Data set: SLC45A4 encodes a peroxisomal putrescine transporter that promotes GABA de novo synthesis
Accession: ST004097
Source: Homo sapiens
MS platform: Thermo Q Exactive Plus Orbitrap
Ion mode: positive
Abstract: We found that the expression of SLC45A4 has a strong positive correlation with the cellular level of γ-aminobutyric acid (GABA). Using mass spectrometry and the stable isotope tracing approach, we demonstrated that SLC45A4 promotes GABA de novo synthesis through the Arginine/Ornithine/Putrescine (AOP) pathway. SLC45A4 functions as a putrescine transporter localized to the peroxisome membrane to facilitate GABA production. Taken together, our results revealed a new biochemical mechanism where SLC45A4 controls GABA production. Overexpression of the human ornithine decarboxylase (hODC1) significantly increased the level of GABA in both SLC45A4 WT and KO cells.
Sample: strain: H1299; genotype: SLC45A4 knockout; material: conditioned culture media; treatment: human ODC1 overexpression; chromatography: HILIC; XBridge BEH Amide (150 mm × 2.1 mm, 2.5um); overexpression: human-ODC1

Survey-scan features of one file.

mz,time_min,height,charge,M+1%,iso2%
741.480,1.31,2.6e5,1,44,-
653.427,1.32,2.8e5,2,83,-
697.454,1.32,3.5e5,1,27,-
650.396,1.37,3.8e5,-,-,-
672.409,1.37,3.1e5,-,-,-
694.423,1.37,2.9e5,2,64,-
650.898,1.39,2.6e5,2,42,-
606.370,1.39,4.3e5,2,53,-
584.357,1.39,4.1e5,2,56,-
628.383,1.39,4.0e5,2,64,-
562.344,1.39,3.7e5,2,55,-
540.331,1.40,3.2e5,-,-,-
206.078,1.41,3.7e5,-,-,-
166.052,1.41,3.6e5,-,-,-
167.049,1.42,4.7e5,-,-,-
518.318,1.42,2.9e5,-,-,-
181.029,1.43,9.5e6,1,7,1
222.055,1.43,1.3e6,1,9,-
222.005,1.43,9.6e5,1,8,-
203.223,1.43,3.7e5,-,-,-
165.051,1.43,3.1e6,-,-,-
140.002,1.43,1.6e6,-,-,-
175.001,1.43,1.1e6,1,5,39
225.072,1.43,5.1e5,1,11,-
344.228,1.43,4.5e5,-,-,-
119.090,1.43,3.3e5,-,-,-
104.993,1.44,6.9e5,-,-,-
160.076,1.44,4.0e5,-,-,-
200.023,1.44,2.0e6,1,6,-
241.050,1.44,1.7e6,1,9,-
217.105,1.44,6.0e5,1,8,26
194.118,1.44,3.5e5,-,-,-
199.039,1.44,3.0e5,-,-,-
118.087,1.45,5.6e6,-,-,-
176.140,1.45,7.4e5,-,-,-
256.176,1.45,5.8e5,-,-,-
184.046,1.45,4.0e5,-,-,-
388.254,1.45,3.3e5,-,-,-
239.149,1.46,5.7e5,1,12,-
300.202,1.49,6.1e5,-,-,-
173.079,1.49,4.8e5,-,-,-
88.051,1.51,1.4e6,-,-,-
154.073,1.54,5.6e5,-,-,-
101.108,1.66,6.1e5,1,6,-
214.988,1.71,3.1e5,-,-,-
554.906,1.75,2.6e7,1,20,4
571.933,1.75,2.3e7,1,20,5
537.879,1.75,7.3e6,1,18,4
578.906,1.75,5.7e6,1,22,5
552.911,1.75,5.2e6,1,16,-
569.937,1.75,4.3e6,1,18,-
597.913,1.75,1.9e6,1,20,4
614.939,1.75,1.9e6,1,23,5
535.884,1.75,1.4e6,1,15,-
595.934,1.75,1.3e6,1,21,-
588.959,1.75,1.1e6,1,17,-
576.911,1.75,1.0e6,1,22,-
619.882,1.75,7.4e5,1,21,-
550.915,1.75,3.2e5,1,14,-
612.941,1.75,3.0e5,1,40,-
567.942,1.75,2.9e5,-,-,-
593.938,1.75,2.6e5,-,-,-
378.249,1.87,3.9e6,1,20,-
343.154,1.87,5.6e5,-,-,-
277.128,1.87,5.5e5,-,-,-
361.222,1.91,2.5e6,1,20,-
383.204,1.91,9.7e5,-,-,-
360.181,1.91,7.2e5,-,-,-
288.290,1.91,3.9e5,-,-,-
251.185,1.91,5.4e5,-,-,-
227.068,1.91,3.8e5,-,-,-
294.155,1.91,3.8e5,-,-,-
274.274,1.91,2.6e5,-,-,-
244.094,1.93,5.0e5,-,-,-
114.092,1.94,7.3e5,-,-,-
117.103,1.94,3.1e5,-,-,-
193.144,1.95,7.6e5,1,11,-
242.079,1.95,6.0e5,-,-,-
225.052,1.95,4.5e5,-,-,-
208.170,1.96,5.4e5,1,15,52
219.134,1.97,4.0e5,-,-,-
204.052,1.97,3.1e5,-,-,-
160.062,1.97,2.6e5,-,-,-
554.906,1.97,1.0e7,1,20,4
571.933,1.97,5.9e6,1,20,5
578.906,1.97,3.4e6,1,20,5
537.879,1.97,3.4e6,1,18,5
552.911,1.97,1.9e6,1,18,-
569.937,1.97,1.1e6,1,17,-
597.913,1.97,7.7e5,1,19,-
576.911,1.97,6.4e5,-,-,-
535.884,1.97,6.4e5,-,-,-
614.939,1.97,5.3e5,-,-,-
595.935,1.97,3.7e5,-,-,-
203.068,1.98,6.4e5,-,-,-
263.160,1.98,5.2e5,-,-,-
193.002,1.98,4.0e5,-,-,-
307.187,1.98,4.0e5,-,-,-
406.280,1.98,2.8e5,1,26,-
244.264,1.98,4.2e5,1,20,-
138.092,1.98,2.7e5,-,-,-
123.056,1.99,2.7e6,1,6,-
310.201,1.99,8.1e5,1,29,-
205.147,1.99,3.7e5,-,-,-
230.248,1.99,3.5e5,-,-,-
156.139,1.99,2.8e5,-,-,-
351.213,1.99,2.6e5,-,-,-
270.155,1.99,2.6e5,-,-,-
309.127,2.00,1.2e7,1,16,4
169.134,2.00,2.6e6,1,11,-
239.149,2.00,1.7e6,1,11,-
344.228,2.00,1.6e6,1,16,-
388.254,2.00,1.2e6,1,17,-
130.159,2.00,1.2e6,1,9,-
432.281,2.00,1.0e6,1,21,-
476.307,2.00,8.6e5,1,22,-
520.333,2.00,8.1e5,1,25,-
564.360,2.00,6.1e5,1,28,-
496.340,2.00,5.3e5,1,24,-
202.084,2.00,5.0e5,-,-,-
608.386,2.00,4.5e5,1,25,-
283.175,2.00,4.0e5,-,-,-
604.354,2.00,4.0e5,1,33,-
230.079,2.00,3.9e5,-,-,-
560.328,2.00,3.8e5,1,27,-
648.381,2.00,3.5e5,1,29,-
652.412,2.00,3.3e5,-,-,-
314.181,2.00,3.2e5,-,-,-
524.372,2.00,3.1e5,1,30,-
399.248,2.00,3.0e5,2,35,-
472.276,2.00,2.8e5,1,25,-
692.407,2.00,2.7e5,1,30,-
195.123,2.00,3.3e6,1,9,-
300.202,2.00,2.0e6,1,13,-
256.176,2.00,1.7e6,1,11,-
367.180,2.00,7.2e5,1,18,-
212.149,2.00,6.2e5,1,9,-
516.302,2.00,3.6e5,1,23,-
331.109,2.01,8.5e5,1,17,-
217.105,2.01,5.7e5,-,-,-
124.087,2.02,4.2e5,-,-,-
202.180,2.03,8.7e5,1,12,-
173.079,2.06,4.6e5,-,-,-
140.002,2.08,5.1e5,-,-,-
222.005,2.20,2.6e5,-,-,-
241.050,2.23,3.6e5,-,-,-
584.357,2.24,2.7e5,1,24,-
606.370,2.24,2.7e5,-,-,-
562.344,2.26,2.6e5,2,57,-
628.383,2.27,2.8e5,-,-,-
152.071,2.32,3.3e5,-,-,-
170.081,2.32,6.1e6,1,9,1
168.066,2.53,5.0e5,1,9,-
114.067,2.83,2.9e5,-,-,-
597.913,2.84,5.7e5,1,22,-
614.939,2.84,5.4e5,-,-,-
535.884,2.84,3.8e5,1,15,-
175.001,2.86,3.8e5,-,-,-
210.134,3.08,6.5e5,1,8,-
144.041,3.11,3.2e5,-,-,-
614.939,3.14,5.2e5,-,-,-
554.906,3.15,1.1e7,1,19,4
571.933,3.15,8.4e6,1,20,4
537.879,3.15,2.9e6,1,18,4
578.906,3.15,2.3e6,1,22,4
552.911,3.15,2.0e6,1,17,-
569.937,3.15,1.5e6,1,16,-
535.884,3.15,5.4e5,1,14,-
597.913,3.15,5.2e5,-,-,-
576.911,3.15,4.6e5,1,19,-
595.934,3.15,3.6e5,-,-,-
588.959,3.15,3.4e5,-,-,-
591.938,3.15,3.2e5,1,28,25
713.067,3.25,9.8e5,1,13,78
711.070,3.25,8.2e5,-,-,-
717.061,3.25,4.3e5,-,-,-
709.073,3.25,4.3e5,1,13,-
210.080,3.37,3.4e5,-,-,-
186.062,3.38,7.0e5,-,-,-
112.051,3.42,1.0e6,-,-,-
231.063,3.42,5.4e5,-,-,-
155.057,3.44,5.9e5,1,6,-
89.035,3.44,9.9e5,-,-,-
203.068,3.44,2.6e5,-,-,-
205.097,3.45,8.7e5,-,-,-
122.081,3.45,6.8e5,1,5,-
204.052,3.45,3.8e5,-,-,-
188.071,3.47,2.9e5,-,-,-
137.046,3.47,3.0e5,-,-,-
154.072,3.48,1.0e6,1,6,-
173.079,3.52,5.0e5,1,7,-
595.935,3.57,3.1e5,1,22,-
215.126,3.58,3.0e5,-,-,-
595.934,3.64,3.5e5,-,-,-
199.001,3.68,5.8e6,-,-,-
202.994,3.68,3.3e5,-,-,-
120.081,3.69,1.0e6,-,-,-
139.988,3.70,2.8e5,-,-,-
166.086,3.71,4.3e6,1,10,-
200.997,3.71,2.2e6,-,-,-
175.001,3.72,3.9e5,-,-,-
200.005,3.72,3.8e5,-,-,-
550.914,3.74,2.8e5,1,16,-
591.938,3.75,3.8e5,1,31,-
574.912,3.75,3.4e5,1,29,-
554.906,3.79,1.7e7,1,20,5
571.933,3.79,1.3e7,1,20,4
537.879,3.79,4.9e6,1,18,4
578.906,3.79,4.0e6,1,22,5
552.911,3.79,3.3e6,1,18,-
569.937,3.79,2.3e6,1,16,-
597.912,3.79,1.7e6,1,20,5
614.939,3.79,1.5e6,1,21,6
535.884,3.79,9.0e5,1,16,-
576.911,3.79,8.1e5,1,18,-
595.932,3.79,7.1e5,1,21,-
588.959,3.79,5.5e5,1,17,-
619.882,3.79,5.1e5,1,19,-
214.988,3.79,4.3e5,-,-,-
612.942,3.79,2.8e5,1,35,-
595.934,3.85,6.0e5,1,22,-
200.023,3.86,3.8e5,-,-,-
104.993,3.90,4.3e5,-,-,-
176.140,3.98,2.6e5,-,-,-
132.102,3.99,1.4e7,1,7,-
419.276,4.00,1.1e6,1,19,-
595.933,4.00,8.6e5,1,24,-
588.959,4.00,6.6e5,-,-,-
591.938,4.00,3.7e5,1,27,45
574.912,4.00,3.0e5,1,29,-
550.914,4.00,2.7e5,-,-,-
86.097,4.02,2.1e6,-,-,-
115.062,4.05,3.1e5,-,-,-
88.051,4.11,5.8e6,1,2,1
540.890,4.11,2.0e6,1,18,3
557.917,4.11,1.5e6,1,18,4
600.923,4.11,8.3e5,1,17,-
564.890,4.11,4.8e5,1,23,-
523.863,4.11,4.2e5,-,-,-
595.933,4.11,2.8e5,-,-,-
583.896,4.12,7.3e5,1,19,-
406.280,4.13,3.0e5,-,-,-
383.204,4.22,3.3e6,1,21,-
102.067,4.22,3.7e5,-,-,-
104.107,4.23,4.4e7,1,0,-
365.136,4.23,5.8e5,1,24,-
105.111,4.23,2.4e6,1,2,-
299.110,4.23,4.2e5,1,14,-
261.110,4.28,5.0e5,1,17,-
526.875,4.36,3.7e5,-,-,-
586.907,4.41,2.6e5,-,-,-
492.317,4.45,2.8e5,1,29,-
75.056,4.45,1.2e6,-,-,-
114.103,4.49,4.0e5,-,-,-
88.076,4.49,3.5e5,-,-,-
202.084,4.49,4.1e5,-,-,-
102.128,4.49,3.2e5,-,-,-
86.097,4.51,4.5e6,1,6,-
118.123,4.51,4.7e5,-,-,-
314.181,4.51,3.1e5,-,-,-
132.102,4.52,1.9e7,1,7,-
163.076,4.52,6.5e5,-,-,-
149.060,4.52,3.3e5,-,-,-
239.128,4.52,3.0e5,-,-,-
557.917,4.53,9.4e5,1,20,-
332.149,4.53,4.6e5,1,21,-
526.875,4.53,3.8e5,-,-,-
564.890,4.53,3.7e5,-,-,-
270.155,4.55,6.6e5,1,10,-
253.128,4.55,2.7e5,-,-,-
335.106,4.57,1.2e7,1,18,5
357.088,4.57,3.1e5,-,-,-
540.891,4.60,1.1e6,1,17,-
365.136,4.67,3.3e5,1,23,-
554.906,4.68,6.8e6,1,19,4
571.933,4.68,5.3e6,1,20,5
537.879,4.68,2.0e6,1,16,4
578.906,4.68,1.6e6,1,21,5
552.911,4.68,1.4e6,1,15,-
569.937,4.68,9.5e5,1,16,-
597.912,4.68,5.8e5,1,16,-
614.939,4.68,5.3e5,1,23,-
535.884,4.68,3.7e5,1,17,-
595.935,4.68,3.0e5,-,-,-
576.911,4.68,3.0e5,-,-,-
591.938,4.68,2.6e5,1,36,28
419.276,4.71,6.8e5,1,21,-
133.032,4.72,3.5e5,-,-,-
150.059,4.73,2.6e6,-,-,-
231.084,4.73,5.3e5,1,9,-
209.102,4.73,3.2e5,1,10,-
354.120,4.78,4.2e5,1,12,-
375.099,4.78,3.7e5,-,-,-
353.117,4.80,2.3e6,-,-,-
118.087,4.91,9.1e6,1,6,-
176.140,4.92,6.3e5,1,8,-
104.108,5.01,6.1e6,1,6,-
554.906,5.10,6.6e6,1,19,4
571.933,5.10,4.5e6,1,19,4
537.879,5.10,1.9e6,1,16,4
578.906,5.10,1.6e6,1,23,5
552.911,5.10,1.2e6,1,17,-
569.938,5.10,8.6e5,1,16,-
597.912,5.10,6.5e5,1,19,-
591.938,5.10,5.7e5,1,29,14
614.939,5.10,5.4e5,1,21,-
574.912,5.10,4.9e5,1,31,70
535.884,5.10,3.5e5,1,16,-
550.913,5.10,2.7e5,-,-,-
540.891,5.10,2.6e5,-,-,-
187.058,5.14,2.9e5,-,-,-
215.126,5.24,2.7e5,-,-,-
130.159,5.24,2.7e5,-,-,-
182.081,5.25,2.1e6,-,-,-
181.994,5.27,3.7e5,-,-,-
388.254,5.29,3.7e5,1,19,-
193.002,5.29,2.7e5,-,-,-
432.281,5.29,2.7e5,-,-,-
217.105,5.33,5.7e5,-,-,-
173.079,5.40,5.2e5,-,-,-
104.993,5.41,4.5e5,-,-,-
165.051,5.44,1.1e6,1,5,-
140.002,5.44,7.0e5,1,5,-
222.005,5.44,3.8e5,-,-,-
181.029,5.44,4.2e6,1,7,-
222.055,5.44,5.3e5,-,-,-
118.087,5.50,8.5e6,1,6,-
157.134,5.53,3.8e6,-,-,-
158.137,5.60,3.3e5,-,-,-
122.081,5.61,3.1e6,1,5,-
139.988,5.61,4.0e5,-,-,-
199.001,5.62,8.3e6,-,-,-
241.050,5.62,6.6e5,-,-,-
106.087,5.62,5.3e5,-,-,-
208.044,5.62,2.7e5,-,-,-
164.113,5.64,1.7e6,-,-,-
200.005,5.64,5.6e5,-,-,-
202.994,5.64,4.7e5,-,-,-
200.997,5.65,3.1e6,-,-,-
200.023,5.65,7.5e5,-,-,-
116.071,5.68,1.1e7,1,6,-
265.112,5.70,5.1e6,1,13,4
176.140,5.70,1.3e6,1,9,-
122.072,5.72,5.4e5,-,-,-
218.943,5.74,4.5e5,-,-,-
231.100,5.74,2.9e5,-,-,-
194.855,5.74,2.8e5,-,-,-
120.967,5.74,7.7e5,-,-,-
136.940,5.75,6.0e6,-,-,-
94.930,5.75,1.7e6,-,-,-
237.979,5.75,3.0e5,-,-,-
399.178,5.76,1.5e6,1,22,6
176.875,5.76,1.4e6,-,-,-
138.938,5.76,9.2e5,-,-,-
189.053,5.76,7.3e5,1,8,9
160.902,5.76,7.2e5,-,-,-
234.917,5.76,6.3e5,-,-,-
277.105,5.76,5.2e5,1,12,-
321.131,5.76,2.9e5,1,14,-
381.110,5.76,2.6e5,-,-,-
156.042,5.76,6.3e5,1,6,-
79.990,5.76,5.2e5,-,-,-
233.079,5.77,1.1e6,1,9,-
178.874,5.77,3.0e5,-,-,-
165.931,5.77,2.9e5,-,-,-
219.027,5.85,3.2e5,-,-,-
273.074,5.85,2.7e5,-,-,-
315.018,5.86,1.9e6,1,9,15
224.018,5.86,7.1e5,-,-,-
299.044,5.88,1.2e6,1,9,11
280.063,5.89,5.3e5,-,-,-
240.104,5.89,3.7e5,-,-,-
194.118,5.89,3.6e5,-,-,-
419.275,5.89,6.8e5,-,-,-
115.087,5.89,6.1e5,-,-,-
114.103,5.89,4.3e5,-,-,-
277.062,5.90,7.4e7,1,8,11
281.056,5.90,2.7e5,-,-,-
175.001,5.91,1.0e6,-,-,-
274.039,5.91,5.8e5,-,-,-
239.106,5.91,6.2e7,1,8,4
157.974,5.91,3.6e5,-,-,-
515.162,5.92,2.4e6,1,18,15
247.167,5.92,7.3e5,-,-,-
354.170,5.92,3.9e5,-,-,-
131.118,5.92,3.1e5,-,-,-
326.149,5.92,4.2e5,-,-,-
283.144,5.92,2.9e5,-,-,-
753.256,5.92,2.7e5,1,36,24
462.117,5.92,2.6e5,-,-,-
477.205,5.93,2.8e6,1,18,9
297.159,5.93,1.0e7,-,-,-
298.155,5.93,8.1e6,1,10,4
302.114,5.93,1.0e6,1,12,-
533.125,5.93,6.3e5,1,21,50
318.080,5.93,3.2e5,-,-,-
737.286,5.93,3.1e5,-,-,-
499.187,5.94,1.5e6,1,18,9
263.084,5.94,1.0e6,-,-,-
261.088,5.95,2.1e7,1,8,1
